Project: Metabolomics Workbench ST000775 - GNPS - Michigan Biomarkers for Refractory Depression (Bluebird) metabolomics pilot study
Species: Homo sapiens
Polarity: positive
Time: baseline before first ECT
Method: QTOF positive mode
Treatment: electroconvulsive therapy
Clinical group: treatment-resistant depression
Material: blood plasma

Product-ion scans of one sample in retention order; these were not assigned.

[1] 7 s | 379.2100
98.978 4
101.057 2
112.923 1
127.896 1
149.022 13
154.932 10
172.940 8
196.942 12
198.955 4
212.889 2
212.977 2
213.966 1
214.954 100
220.979 2
230.904 2
232.959 4
232.972 4
256.965 19
256.983 2
256.999 12
257.966 4
258.960 33
260.955 2
272.964 1
274.973 4
275.016 6
276.963 3
277.008 2
279.090 2
280.098 12
296.954 2
296.972 3
300.877 1
318.976 4
318.999 9
319.033 3

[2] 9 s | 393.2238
59.062 14
80.947 6
100.111 15
113.056 10
113.130 3
115.071 13
128.952 39
149.023 100
154.925 11
167.027 8
168.860 12
194.911 17
195.029 7
198.971 9
212.934 13
229.927 5
232.984 55
272.908 20
272.934 27
272.956 54
279.153 20
289.016 10
293.007 63
298.359 21
310.976 27
332.942 6
332.986 6
333.025 34
374.943 37
375.251 6
375.279 24
376.254 79

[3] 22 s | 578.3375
87.040 2
89.056 7
103.034 9
131.064 3
133.079 11
147.059 4
177.104 7
183.991 3
191.080 2
221.128 5
235.110 2
265.157 2
267.096 3
269.080 5
279.109 2
281.076 2
287.087 4
295.095 32
297.115 3
299.096 3
313.101 4
323.092 4
338.038 6
340.024 2
341.096 100
409.133 8
410.114 9
427.141 86
444.034 4
445.029 5
515.283 2
543.255 5
560.192 3
561.157 4
561.192 6
561.284 95

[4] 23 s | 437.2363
96.922 1
98.920 1
112.896 12
114.892 23
114.913 1
116.890 8
136.940 3
138.937 1
175.035 1
191.003 5
191.036 1
207.007 3
238.866 3
260.926 2
272.826 10
272.948 1
278.897 3
294.872 12
296.862 3
296.881 1
302.755 1
304.745 4
318.718 1
338.910 1
354.880 6
355.018 4
355.095 2
355.113 2
360.951 1
362.072 1
363.084 1
376.871 1
377.097 3
377.116 3
437.233 100

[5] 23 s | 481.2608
120.965 2
136.940 100
202.968 5
218.943 67
234.918 20
284.973 7
300.946 61
316.921 62
382.948 11
398.924 10
481.259 9

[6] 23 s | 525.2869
98.919 9
112.896 21
114.892 68
120.970 6
136.939 19
138.936 6
180.926 5
180.961 5
202.969 14
204.963 4
218.943 12
260.925 8
262.926 37
268.837 9
270.825 11
276.908 7
278.897 100
278.952 11
284.972 17
286.976 11
292.868 7
294.871 7
300.941 15
302.940 9
344.753 4
344.975 4
360.902 17
360.958 22
360.979 9
366.973 9
382.940 8
384.947 4
426.763 14
426.932 16
442.907 53
525.285 75

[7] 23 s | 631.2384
112.895 37
114.892 32
136.938 25
138.938 38
202.968 14
204.966 16
218.944 19
220.943 20
268.829 14
270.829 41
276.906 11
278.898 15
284.972 48
286.969 41
292.874 64
294.872 71
299.143 49
300.952 24
302.944 74
315.087 10
368.977 13
384.955 12
434.835 15
448.981 34
450.803 28
450.977 23
464.957 11
466.953 100
513.193 11
513.220 20
530.990 16
532.806 70
532.971 20
548.778 22
548.952 58
613.219 21

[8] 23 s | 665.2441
112.896 34
114.893 21
136.940 26
138.938 24
218.942 19
220.941 19
233.091 14
260.926 16
268.835 27
270.829 23
292.879 45
294.874 22
300.934 14
302.946 20
315.099 19
315.132 44
316.916 30
320.723 14
320.915 21
332.899 13
333.103 13
443.143 13
484.727 18
484.900 25
500.685 13
506.930 18
522.900 14
529.204 29
529.223 14
566.927 21
567.024 21
587.188 15
605.257 15
629.215 13
647.223 14
665.244 100

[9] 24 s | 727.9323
112.896 36
136.937 53
218.945 31
234.915 23
268.835 43
276.904 21
278.909 16
292.874 100
293.873 17
294.874 37
300.953 54
308.852 24
316.913 32
332.898 21
383.939 13
448.818 22
449.812 23
450.808 29
464.949 36
465.939 14
465.964 20
466.799 16
481.924 26
530.814 18
546.783 20
546.964 20
547.792 27
547.815 13
547.948 25
562.923 14
563.920 24
629.786 26
629.957 32
645.931 15
667.780 15
727.940 87

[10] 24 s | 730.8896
112.896 33
114.893 30
136.939 26
234.914 12
268.828 33
270.831 23
272.823 28
288.799 15
292.876 58
294.875 100
296.871 33
300.949 17
310.844 17
316.918 24
434.826 14
450.808 21
452.806 42
456.877 16
458.873 13
468.775 25
474.854 14
476.842 19
484.728 18
492.788 13
532.820 21
534.646 12
534.794 17
534.822 15
550.592 16
550.779 71
550.810 12
566.721 28
566.769 20
630.793 16
632.787 79
648.740 35

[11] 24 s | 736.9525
112.895 22
114.892 23
136.940 19
218.943 20
234.918 12
268.835 12
276.902 21
278.897 27
292.879 52
294.873 100
300.946 19
308.852 15
310.845 11
316.920 31
318.922 12
376.873 10
392.902 10
398.925 10
442.739 17
456.880 16
458.882 40
474.851 40
480.930 10
538.895 13
540.697 9
540.716 14
540.878 31
554.869 9
556.690 14
556.856 84
572.828 30
580.883 9
638.662 12
638.703 17
638.854 60
654.846 15

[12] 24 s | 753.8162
112.894 26
136.938 44
218.938 20
234.915 24
268.827 18
270.828 26
276.901 34
278.905 20
292.877 66
292.892 16
294.873 100
308.843 17
310.849 17
316.921 28
317.913 31
318.924 23
332.890 34
377.878 19
393.849 27
403.852 16
472.858 26
474.853 51
475.867 17
490.846 26
518.679 18
546.776 18
556.848 51
557.855 21
557.907 23
572.833 82
573.825 37
597.836 43
655.808 53
671.825 25
671.839 20
746.502 16

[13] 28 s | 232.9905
136.937 2
150.976 10
189.143 2
216.160 3
232.993 100

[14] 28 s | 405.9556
105.079 1
112.895 3
115.124 3
136.053 1
136.941 1
141.101 1
142.025 1
164.051 1
171.012 1
172.988 1
182.055 4
186.060 1
192.074 2
210.088 7
214.051 9
226.023 1
242.000 2
242.020 1
284.019 7
285.987 1
285.998 1
289.933 6
302.031 11
323.934 2
323.997 1
324.025 1
328.022 1
331.047 3
344.906 1
346.020 76
346.060 1
361.955 3
370.272 1
387.936 1
389.185 1
405.960 100

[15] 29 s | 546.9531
112.896 47
120.970 16
136.941 56
136.959 9
202.959 10
202.976 40
218.939 69
256.875 11
257.092 20
268.821 16
276.891 26
284.971 83
284.993 13
292.878 40
295.115 18
296.104 12
300.945 66
300.962 32
341.115 34
366.974 20
382.936 9
382.954 53
448.802 20
448.823 14
448.909 15
448.989 18
464.782 23
464.942 51
464.970 29
502.907 18
511.201 57
529.193 54
529.212 55
529.235 24
530.189 66
546.958 100

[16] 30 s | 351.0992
104.989 6
112.896 12
137.939 2
186.997 28
253.126 2
268.837 10
268.938 3
268.997 21
269.013 5
291.071 5
333.181 22
351.104 100

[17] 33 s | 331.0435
56.968 3
81.998 2
109.993 3
112.014 2
114.899 3
121.010 3
123.091 2
124.005 3
128.000 5
138.023 3
139.020 3
163.056 2
165.035 4
169.071 2
179.044 3
181.027 2
181.064 7
181.081 2
182.010 4
183.046 3
198.007 2
199.078 3
207.044 18
215.067 5
225.056 27
232.994 9
243.065 7
251.033 17
269.043 23
270.947 34
278.217 7
287.056 35
287.093 2
296.225 3
314.238 3
331.046 100

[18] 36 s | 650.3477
117.069 1
191.089 3
219.175 2
233.134 11
233.152 2
264.174 100
372.154 2
372.174 1
398.242 1
414.214 16
415.209 2
429.196 1
650.351 30

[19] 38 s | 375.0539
78.035 4
79.040 4
120.061 5
121.076 4
133.075 5
148.050 71
148.085 14
149.054 39
149.092 10
176.082 100
177.085 100
177.114 4
197.065 6
256.972 6
314.989 16

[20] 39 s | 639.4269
91.055 1
105.071 1
117.070 2
155.086 1
191.088 2
218.107 1
233.133 16
263.330 1
264.175 100
399.248 1
637.379 2

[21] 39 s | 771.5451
376.164 2
376.258 46
377.262 100
378.263 84
379.267 35
393.285 19
394.287 45
395.292 40
396.294 17
398.240 14
399.246 5
400.241 1
414.209 2
415.224 3
753.537 2
754.522 20
754.579 2
771.549 40

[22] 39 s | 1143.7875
376.259 57
393.286 100
751.509 28
768.536 72
1143.784 19

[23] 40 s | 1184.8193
376.260 5
393.288 4
434.311 100
809.558 34
1184.814 10

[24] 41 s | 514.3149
83.087 2
100.114 17
119.086 7
135.083 2
281.142 1
414.215 2
415.212 13
416.218 5
454.153 1
512.678 1
514.315 100

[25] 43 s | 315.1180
88.076 2
98.979 6
105.035 21
109.102 3
120.965 4
123.082 1
125.095 1
131.082 2
149.059 100
149.874 1
176.954 6
187.109 4
194.920 8
232.995 64
253.117 2
254.974 51
254.995 2
255.046 3
255.114 17
255.129 5
256.961 5
280.234 17
296.945 7
298.239 14
315.122 6

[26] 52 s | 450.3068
59.063 11
119.083 1
148.117 1
195.035 1
241.213 1
260.988 1
261.990 2
275.250 1
308.202 3
337.027 4
338.033 5
389.971 3
389.993 2
390.976 1
391.156 4
391.171 3
392.254 5
393.080 3
394.078 1
394.099 5
397.312 2
406.220 1
409.180 18
414.335 1
414.364 1
415.283 1
415.323 2
432.355 5
432.903 1
433.155 18
433.194 3
433.220 1
433.301 5
433.334 5
433.348 2
450.304 100

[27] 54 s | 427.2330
59.063 34
88.078 4
232.248 1
232.984 1
232.993 3
237.166 2
289.204 2
292.205 1
340.144 1
344.980 5
363.328 1
367.000 3
391.330 1
408.908 2
409.311 1
409.338 1
410.292 1
427.233 100

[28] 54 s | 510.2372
165.041 2
175.007 4
175.018 2
195.038 3
231.082 3
275.077 7
283.119 2
331.129 22
331.148 6
339.047 8
377.091 19
387.176 2
387.198 12
390.963 7
395.098 40
433.149 19
437.148 5
451.165 100
475.378 8
492.369 4
493.166 3
493.202 73
493.244 3
493.368 4
510.238 14

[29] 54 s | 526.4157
57.072 4
105.069 4
121.067 3
121.103 4
133.085 21
177.013 5
177.117 8
221.143 8
247.161 3
249.185 8
267.201 13
325.253 4
327.189 12
327.204 22
332.137 11
333.145 11
351.254 8
377.269 8
379.098 8
381.258 10
396.099 8
397.116 4
427.351 4
437.342 20
445.381 11
452.143 4
453.155 6
453.164 6
453.182 19
455.357 25
473.355 20
473.388 13
491.345 12
491.370 100
509.386 64
526.420 96

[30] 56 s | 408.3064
59.069 11
93.069 10
133.092 17
149.023 42
185.131 12
187.161 14
195.124 47
201.155 17
215.180 17
227.188 14
271.245 11
285.261 22
287.052 29
295.238 18
309.149 38
309.190 11
309.255 15
313.245 12
327.272 40
331.046 76
331.250 13
331.271 54
337.246 29
345.278 42
346.023 11
348.011 12
352.101 28
355.071 16
355.265 96
373.273 100
373.290 18
373.309 13
391.071 10
391.282 53
391.301 11
391.336 13

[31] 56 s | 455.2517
59.062 65
100.116 9
149.018 21
173.128 23
207.151 12
214.957 6
239.131 27
261.121 7
335.194 84
391.341 17
391.359 9
394.968 100
394.983 26
395.004 34
397.031 9
397.124 26
402.307 26
402.328 17
419.351 96
420.320 18
420.343 59
437.364 18
438.338 90

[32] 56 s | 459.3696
59.062 9
100.114 9
182.981 9
195.037 16
195.047 9
245.153 11
256.966 35
263.226 22
272.925 15
281.247 11
292.237 12
321.215 12
331.109 12
331.139 40
338.966 48
339.204 21
339.212 9
339.223 71
339.264 12
342.170 21
354.971 13
355.100 17
371.190 9
378.334 47
387.185 39
388.332 50
397.004 18
398.958 9
406.340 61
424.344 14
424.363 23
425.238 23
441.240 28
441.333 33
442.327 24
459.369 100

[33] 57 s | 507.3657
116.967 2
151.112 1
165.060 1
195.032 14
223.138 2
227.129 3
227.153 1
237.147 4
319.213 2
331.133 3
335.259 2
339.253 28
387.126 2
387.177 1
387.188 2
395.088 3
395.111 4
403.206 3
426.982 1
447.176 1
451.158 4
451.174 9
454.327 2
466.214 1
490.362 3
505.773 1
507.364 100

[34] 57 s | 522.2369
260.991 6
337.025 10
385.170 2
391.815 1
393.088 41
447.718 1
449.149 100
466.176 2
505.216 10
522.243 13

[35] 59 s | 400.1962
59.063 67
88.075 2
98.971 17
177.141 3
199.075 13
205.123 32
239.129 60
239.148 19
257.135 25
299.148 35
299.182 4
317.159 12
317.174 4
338.955 8
339.975 21
365.316 17
400.199 100

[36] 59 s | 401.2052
59.063 100
177.999 4
203.131 7
206.126 9
214.955 22
239.127 8
239.142 3
258.150 11
296.959 27
296.977 19
299.174 6
300.149 6
341.002 3
384.263 10

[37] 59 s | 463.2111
59.062 23
195.034 1
207.032 2
275.179 3
302.186 1
376.253 22
376.285 1
379.055 2
400.902 3
403.147 6
430.089 6
445.307 2
445.329 2
463.210 100

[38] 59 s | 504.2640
100.113 67
133.101 4
171.158 18
195.045 10
281.256 9
310.154 6
310.233 36
383.962 57
383.980 20
401.975 34
407.341 100
423.365 28
443.987 90
444.009 54

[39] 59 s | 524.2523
117.008 1
163.011 1
165.033 2
175.018 5
181.023 1
313.119 1
321.030 2
331.133 16
338.026 2
339.041 4
341.006 1
369.188 3
377.097 9
387.189 13
393.079 2
394.086 6
395.102 24
433.141 4
433.159 5
450.141 3
451.163 100
507.224 9
507.379 2
524.254 13

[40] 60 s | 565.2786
59.064 8
195.034 10
310.995 2
329.003 8
371.055 28
371.077 3
401.286 2
505.132 3
505.146 1
505.227 3
505.310 5
506.224 7
506.255 5
509.219 15
523.316 1
529.354 1
565.285 100
